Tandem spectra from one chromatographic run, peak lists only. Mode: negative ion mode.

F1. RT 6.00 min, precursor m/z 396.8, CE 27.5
369.2 100
335.4 43
378.5 37
366.3 34
377.3 32
379.2 30
279.4 25
352.3 24
351.2 23
353.2 21
320.9 21
127.2 15
367.4 15
370.1 14
355.3 14
341.3 13
368.1 12
130.0 10
323.3 10
365.3 10
364.3 10
380.4 8
340.1 8
181.1 7
322.7 6
239.2 6
361.5 6
305.2 5
310.2 5
233.3 5
311.9 5
397.0 4
360.0 4
382.5 4
183.9 4
316.5 4

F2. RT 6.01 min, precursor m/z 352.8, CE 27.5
337.3 100
336.2 91
347.2 57
335.3 50
294.9 44
338.1 32
308.4 32
324.3 30
279.2 25
351.3 25
323.4 23
310.1 21
322.3 21
321.3 15
320.1 15
325.5 15
309.3 12
211.1 12
265.0 11
234.7 11
296.1 9
311.3 9
353.2 8
263.1 7
225.1 7
272.1 6
235.3 6
261.2 6
334.3 6
333.7 6
338.7 5
198.0 5
252.3 5
297.6 5
303.0 4
251.2 4

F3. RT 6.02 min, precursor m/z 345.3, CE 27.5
313.3 100
314.3 15
331.3 4

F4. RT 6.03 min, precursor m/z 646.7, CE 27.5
616.6 100
390.4 88
627.6 83
365.4 54
628.6 49
617.7 39
392.4 35
364.4 34
614.7 33
391.4 28
615.8 25
629.6 23
366.4 23
367.4 20
263.2 20
598.7 20
406.5 18
347.4 11
261.2 10
393.4 9
237.3 7
599.7 7
408.5 7
349.4 6
264.2 5
407.3 5
348.6 4
235.2 3
368.5 3
409.5 2
298.3 2
268.2 1
350.2 1
269.4 1
266.4 1
238.3 1

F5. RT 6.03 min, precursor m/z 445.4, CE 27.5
313.2 100
415.4 35
314.3 22
416.3 12
427.4 11
191.1 9
428.4 5
295.2 4
331.3 4
192.1 1

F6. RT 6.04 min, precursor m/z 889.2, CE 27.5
740.6 100
767.6 45
741.7 39
766.5 26
826.7 19
825.6 18
811.5 8
852.6 5
768.8 5
810.4 3
726.7 3
853.6 3
837.7 2
727.7 2
827.8 2
824.5 2
856.4 2
812.8 2
869.4 2
836.6 2
828.6 2
829.6 1
753.6 1

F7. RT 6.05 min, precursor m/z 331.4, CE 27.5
313.3 100
314.3 16
331.3 3

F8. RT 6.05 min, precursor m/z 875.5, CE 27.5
741.6 100
728.5 65
742.7 59
743.8 24
754.6 11
813.6 7
753.6 6
714.6 5
726.6 5
739.5 3
812.7 3
825.7 3
713.6 2
690.6 2
798.4 2
814.7 2
712.6 2
744.7 1
815.7 1
434.4 1
799.5 1
811.6 1

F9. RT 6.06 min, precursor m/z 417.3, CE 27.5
343.3 100
325.3 27
372.0 1

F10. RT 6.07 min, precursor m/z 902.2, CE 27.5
754.7 100
740.7 44
780.6 18
824.6 16
765.7 15
766.6 9
769.8 9
753.7 9
825.6 9
781.7 8
839.6 5
823.9 5
770.7 4
779.7 4
838.6 3
755.8 3
840.7 3
856.3 3
739.2 3
597.5 2
842.1 2
852.7 2
832.2 2
809.5 2
854.6 2
878.2 2
822.5 2
814.3 2
620.1 2
829.3 2
833.1 1
767.3 1
852.1 1
857.4 1
730.4 1
672.5 1

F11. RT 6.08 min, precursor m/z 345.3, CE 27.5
313.3 100
314.3 23
331.3 5
327.2 2
332.4 1

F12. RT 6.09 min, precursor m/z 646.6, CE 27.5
616.7 100
390.5 93
627.5 88
628.6 54
365.4 48
614.6 42
617.8 39
392.4 36
364.4 28
391.5 25
367.4 23
366.4 20
615.8 19
598.7 18
629.7 18
263.4 17
406.5 15
347.3 13
261.2 10
393.4 9
349.4 8
408.5 7
237.1 7
407.5 6
599.7 5
368.5 4
348.5 3
264.3 2
235.2 2
298.4 2
409.4 2
266.2 2
262.3 1
350.5 1
279.2 1
329.3 1

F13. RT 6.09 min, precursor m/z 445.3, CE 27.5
313.3 100
415.4 33
314.3 21
427.3 12
191.0 10
416.4 10
295.2 5
331.4 5
428.4 4
192.1 2
332.3 1

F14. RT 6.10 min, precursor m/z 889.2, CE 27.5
740.7 100
741.7 50
767.6 46
766.6 27
826.6 24
825.6 18
811.4 10
768.7 9
852.5 5
827.7 5
726.6 4
828.6 4
810.5 3
853.6 3
838.7 2
583.4 2
837.7 2
812.4 2
753.6 2
829.7 2
869.8 1
709.6 1
832.2 1
727.6 1
284.3 1
581.7 1
755.6 1
814.2 1
875.5 1
868.6 1
836.6 1
420.3 1

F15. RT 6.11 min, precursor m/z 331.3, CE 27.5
313.3 100
314.2 17
331.2 3

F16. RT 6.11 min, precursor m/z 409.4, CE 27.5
335.3 100
336.2 24
391.2 17
392.2 5
349.3 5
352.2 4
353.3 2
365.1 2
394.5 2

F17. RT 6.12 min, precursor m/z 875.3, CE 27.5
741.7 100
742.6 53
743.7 24
728.7 8
813.7 5
726.6 4
812.6 3
727.6 3
753.5 2
754.6 2
713.6 2
712.6 2
814.7 2
690.7 2
856.7 1
825.8 1
739.6 1

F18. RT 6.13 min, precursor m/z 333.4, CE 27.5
314.3 100
315.3 26
316.3 3
333.3 1

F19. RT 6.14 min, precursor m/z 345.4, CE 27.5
313.3 100
314.3 21
331.2 5
332.4 1
327.4 1

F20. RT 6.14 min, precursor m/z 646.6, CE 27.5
627.7 100
390.4 95
616.7 88
628.6 60
365.5 53
617.8 39
614.6 33
392.5 32
364.5 29
391.4 29
367.4 24
629.6 21
263.3 19
598.6 17
347.4 16
366.4 16
615.6 15
406.5 14
393.5 10
349.4 8
261.3 8
407.5 6
599.7 6
408.4 6
237.3 5
235.3 4
368.4 4
264.3 3
418.4 2
348.3 2
266.2 2
298.3 2
409.4 1
296.5 1
268.2 1
329.3 1

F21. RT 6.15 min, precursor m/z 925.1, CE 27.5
837.0 100
837.6 96
663.3 48
487.2 16
903.6 12
664.3 12
863.8 10
494.3 5
894.7 4
488.3 4
838.5 3
904.6 3
665.3 3
916.1 2
790.6 2
776.4 2
862.5 1
861.4 1
854.5 1
444.1 1
828.9 1
406.2 1
813.1 1

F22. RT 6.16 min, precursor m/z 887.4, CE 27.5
824.5 100
581.4 91
765.6 75
419.3 56
739.5 40
283.3 39
740.7 37
825.6 31
766.6 28
599.3 19
582.4 18
809.4 18
826.6 18
601.4 14
420.2 13
303.3 9
284.3 9
439.2 9
297.1 7
583.4 6
764.9 6
602.3 6
815.3 5
810.4 4
600.4 4
814.3 4
304.1 3
437.4 3
767.4 3
827.7 3
854.8 3
843.5 3
869.4 2
724.2 2
315.2 2
841.9 2

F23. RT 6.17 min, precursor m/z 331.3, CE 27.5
313.3 100
314.2 16
331.3 3

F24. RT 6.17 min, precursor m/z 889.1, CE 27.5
740.6 100
741.7 36
767.6 34
826.7 20
766.6 20
825.7 19
768.7 6
811.6 5
765.9 3
810.5 3
827.6 3
726.7 2
852.5 2
284.4 2
582.5 1
824.7 1
828.5 1
583.5 1

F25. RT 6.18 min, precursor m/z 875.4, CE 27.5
741.7 100
742.7 54
743.7 24
728.7 7
813.6 4
726.6 3
753.8 3
727.7 3
812.7 3
690.5 2
754.7 2
814.6 1
713.5 1
739.6 1

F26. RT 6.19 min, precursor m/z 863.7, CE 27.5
715.6 100
741.6 99
800.7 43
714.6 40
742.7 34
801.7 22
785.5 21
581.4 13
540.2 12
823.7 9
283.4 8
419.2 8
786.6 8
716.7 8
740.6 7
580.8 6
708.1 6
824.4 6
582.4 6
845.7 5
822.2 5
832.7 5
775.9 5
701.7 4
840.3 4
690.4 4
810.7 3
846.9 3
812.6 3
811.7 3
541.4 3
420.3 3
702.6 3
743.6 3
579.2 3
709.1 3

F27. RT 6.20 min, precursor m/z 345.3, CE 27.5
313.3 100
314.2 16
331.2 4
327.3 1

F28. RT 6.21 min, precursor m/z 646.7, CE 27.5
627.6 100
390.4 82
616.6 80
628.6 50
365.4 46
617.6 35
614.6 32
392.4 26
364.4 23
615.8 21
391.4 21
629.7 20
366.5 19
263.2 18
367.5 17
406.4 13
598.6 12
393.5 10
347.3 9
349.3 6
599.7 6
408.5 5
261.4 5
237.4 5
368.5 4
348.5 3
262.5 3
407.4 3
298.1 3
409.4 2
235.3 2
279.2 2
264.3 2
350.4 2
268.3 1
238.4 1

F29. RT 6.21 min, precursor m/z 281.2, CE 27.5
263.0 100
281.2 47
264.2 16
249.2 6
253.5 5
207.4 5
252.3 4
247.8 4
251.1 4
189.7 4
254.3 3
181.2 3
245.5 3
237.1 3
149.1 3
240.6 3
183.4 2
213.0 2
238.0 2
168.4 2
155.3 2
209.2 2
82.6 2
172.3 2
246.3 1
180.2 1
219.9 1
261.2 1
107.2 1
217.3 1

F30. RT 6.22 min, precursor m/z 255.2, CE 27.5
255.2 100
237.3 23
211.2 6
210.5 4
212.0 3
228.1 2
238.3 2
193.2 1
236.2 1
208.3 1
226.2 1
235.0 1
125.2 1
213.1 1
120.9 1
209.1 1
167.2 1
225.2 1
223.0 1
222.2 1
196.9 1

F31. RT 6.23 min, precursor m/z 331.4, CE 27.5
313.3 100
314.3 14
331.3 3

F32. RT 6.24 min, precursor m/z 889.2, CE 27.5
740.6 100
741.6 36
767.6 35
766.6 22
826.6 21
825.6 19
768.6 8
811.6 4
810.5 3
828.5 2
827.6 2
726.6 2
765.5 1
869.7 1

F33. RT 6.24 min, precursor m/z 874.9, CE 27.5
741.6 100
742.7 63
743.7 24
753.7 5
813.7 4
813.0 4
726.6 4
856.7 3
727.8 2
814.9 2
739.6 2
812.0 2
843.0 2
712.7 2
798.5 1
691.7 1
829.4 1
857.7 1
797.7 1
784.4 1
799.6 1
850.2 1
406.3 1

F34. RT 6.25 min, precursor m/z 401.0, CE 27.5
400.9 100
294.9 83
295.9 3

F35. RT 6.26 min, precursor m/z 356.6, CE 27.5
294.9 100
312.8 62
312.1 52
310.9 18
313.5 7
339.3 3
237.7 2
205.9 2
224.9 2
338.3 2
337.1 2
227.0 2
129.1 1
267.8 1
309.6 1
325.2 1
341.2 1
286.9 1
189.0 1
297.5 1
194.1 1

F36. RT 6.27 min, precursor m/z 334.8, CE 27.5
294.9 100
315.3 10
296.0 3
316.4 3

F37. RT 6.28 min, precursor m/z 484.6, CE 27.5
440.9 100
400.8 6
378.8 3
441.9 2
468.0 2
458.8 1

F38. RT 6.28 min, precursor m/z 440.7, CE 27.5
401.0 100
378.5 17
335.0 7
402.1 3
397.1 2
430.9 1
417.9 1

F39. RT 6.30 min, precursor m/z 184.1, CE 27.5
138.9 100
88.8 82
165.1 78
166.9 27
109.1 27
101.1 27
125.0 17
69.1 16
140.1 13
140.9 12
97.0 12
166.1 10
123.0 9
167.9 9
121.1 8
127.1 8
93.2 8
153.1 7
136.1 6
155.1 6
112.9 5
72.8 5
156.0 5
170.0 5
96.0 3
150.9 3
86.9 2
154.3 2
137.1 2
59.3 1
111.0 1
132.9 1
71.1 1

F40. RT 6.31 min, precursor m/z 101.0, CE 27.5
101.0 100
57.0 25
83.0 1

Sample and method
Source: Rattus norvegicus
MS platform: Thermo Q Exactive Orbitrap
Study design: Study of cerebral metabolite pools in rat brain after acute cocaine injection and after withdrawal following repeated cocaine, compared with controls.
Preparation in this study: Brain hemisphere flash frozen in liquid nitrogen; reversed phase ACE Excel 2 C18-PFP column (100 x 2.1 mm, 2 um); Thermo Q Exactive Orbitrap, positive and negative modes.
Sample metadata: material: brain tissue; method: negative mode, reversed phase C18-PFP; chromatography: Reversed phase; ACE Excel 2 C18-PFP (100 x 2.1mm, 2um)
Dataset: Cocaine administration and withdrawal
